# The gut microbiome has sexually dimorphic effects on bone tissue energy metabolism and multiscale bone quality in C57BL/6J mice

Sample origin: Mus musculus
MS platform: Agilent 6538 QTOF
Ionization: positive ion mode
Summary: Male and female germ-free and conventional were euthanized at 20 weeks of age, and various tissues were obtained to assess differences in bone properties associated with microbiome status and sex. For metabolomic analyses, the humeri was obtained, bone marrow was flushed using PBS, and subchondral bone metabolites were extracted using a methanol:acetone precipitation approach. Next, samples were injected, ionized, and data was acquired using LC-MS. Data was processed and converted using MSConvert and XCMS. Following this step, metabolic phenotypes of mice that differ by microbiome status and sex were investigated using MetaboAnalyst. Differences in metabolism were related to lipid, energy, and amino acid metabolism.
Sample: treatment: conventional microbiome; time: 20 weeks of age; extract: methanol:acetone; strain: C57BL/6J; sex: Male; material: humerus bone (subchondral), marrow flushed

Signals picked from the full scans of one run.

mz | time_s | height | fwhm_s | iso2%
529.310 | 153 | 1.8e4 | 31 | -
158.959 | 153 | 1.5e4 | 19 | -
234.976 | 154 | 2.1e4 | 11 | -
416.278 | 154 | 1.8e4 | 10 | -
453.157 | 154 | 1.8e4 | 11 | -
522.300 | 156 | 1.1e5 | 16 | -
539.262 | 156 | 2.6e4 | 23 | -
371.219 | 156 | 1.7e4 | 15 | -
507.300 | 157 | 3.3e4 | 15 | -
515.282 | 157 | 1.4e4 | 8 | -
409.178 | 158 | 4.1e5 | 16 | 10
500.290 | 158 | 2.1e5 | 15 | -
508.280 | 158 | 8.5e4 | 12 | -
202.987 | 158 | 6.8e4 | 8 | -
508.774 | 158 | 4.5e4 | 15 | -
388.249 | 158 | 2.9e4 | 16 | -
218.962 | 158 | 1.7e4 | 10 | -
449.021 | 158 | 1.5e4 | 7 | -
516.261 | 158 | 1.3e4 | 10 | -
181.007 | 160 | 1.9e5 | 14 | -
498.309 | 160 | 3.3e4 | 14 | -
993.567 | 160 | 3.1e4 | 14 | 28
102.088 | 160 | 2.6e4 | 37 | -
497.812 | 160 | 2.4e4 | 14 | -
393.206 | 161 | 1.4e6 | 15 | 3
478.313 | 161 | 5.1e4 | 35 | -
471.069 | 161 | 3.3e4 | 10 | -
539.052 | 161 | 1.5e4 | 7 | -
313.048 | 162 | 1.8e5 | 42 | -
476.292 | 162 | 2.5e4 | 26 | -
583.285 | 162 | 2.0e4 | 23 | -
603.105 | 164 | 6.3e4 | 22 | -
398.020 | 164 | 1.4e4 | 7 | -
688.084 | 165 | 1.5e4 | 8 | -
329.018 | 167 | 5.1e4 | 41 | -
644.117 | 167 | 2.3e4 | 12 | -
196.982 | 167 | 2.2e4 | 27 | -
120.017 | 167 | 1.7e4 | 19 | -
196.977 | 168 | 2.2e4 | 14 | -
137.041 | 169 | 2.9e6 | 19 | 1
110.031 | 169 | 1.2e5 | 22 | -
619.078 | 169 | 2.6e4 | 16 | -
537.293 | 169 | 1.4e4 | 11 | -
627.308 | 169 | 1.4e4 | 26 | -
453.201 | 171 | 8.1e5 | 15 | 10
291.062 | 171 | 6.2e5 | 22 | 2
559.140 | 171 | 3.6e5 | 12 | 5
307.041 | 171 | 2.2e5 | 11 | 9
119.032 | 171 | 1.0e5 | 22 | -
537.164 | 171 | 1.0e5 | 14 | -
427.105 | 171 | 9.5e4 | 14 | -
432.274 | 171 | 8.4e4 | 14 | -
581.128 | 171 | 7.4e4 | 20 | -
269.083 | 171 | 6.2e4 | 15 | -
575.116 | 171 | 3.9e4 | 8 | -
849.201 | 171 | 3.4e4 | 14 | -
174.998 | 171 | 3.1e4 | 12 | -
449.087 | 171 | 2.6e4 | 22 | -
597.098 | 171 | 2.2e4 | 11 | -
415.250 | 171 | 1.9e4 | 12 | -
140.103 | 171 | 1.7e4 | 14 | -
159.025 | 172 | 5.1e5 | 15 | -
538.277 | 172 | 2.4e4 | 14 | -
519.823 | 172 | 1.7e4 | 29 | -
1037.586 | 172 | 1.7e4 | 16 | -
460.307 | 172 | 1.4e4 | 11 | -
138.097 | 173 | 8.5e4 | 53 | -
319.132 | 173 | 4.2e4 | 19 | -
437.372 | 173 | 1.3e4 | 11 | -
530.287 | 175 | 7.3e4 | 18 | -
520.323 | 175 | 2.2e4 | 7 | -
453.164 | 175 | 2.2e4 | 40 | -
1021.617 | 175 | 1.7e4 | 31 | -
437.227 | 176 | 1.2e6 | 15 | 4
498.301 | 177 | 2.0e4 | 12 | -
506.290 | 179 | 1.6e4 | 26 | -
120.097 | 180 | 1.9e4 | 22 | -
244.072 | 182 | 4.4e4 | 22 | -
372.238 | 182 | 2.2e4 | 34 | -
205.063 | 183 | 2.5e5 | 33 | -
218.962 | 183 | 1.3e4 | 20 | -
379.127 | 184 | 2.9e4 | 18 | -
559.312 | 184 | 1.4e4 | 26 | -
363.155 | 186 | 9.8e4 | 19 | -
214.248 | 186 | 4.0e4 | 31 | -
551.322 | 186 | 1.4e4 | 19 | -
560.292 | 187 | 2.7e4 | 14 | -
358.222 | 187 | 1.9e4 | 31 | -
552.302 | 188 | 6.8e4 | 19 | -
544.313 | 188 | 6.0e4 | 29 | -
196.977 | 188 | 1.3e4 | 14 | -
481.253 | 190 | 1.0e6 | 14 | 5
497.230 | 190 | 7.6e5 | 14 | 10
476.299 | 190 | 3.7e4 | 15 | -
130.155 | 190 | 2.4e4 | 31 | -
400.334 | 190 | 2.2e4 | 35 | -
550.318 | 190 | 1.9e4 | 19 | -
528.302 | 191 | 2.8e4 | 22 | -
520.315 | 191 | 2.3e4 | 16 | -
549.241 | 191 | 1.4e4 | 12 | -
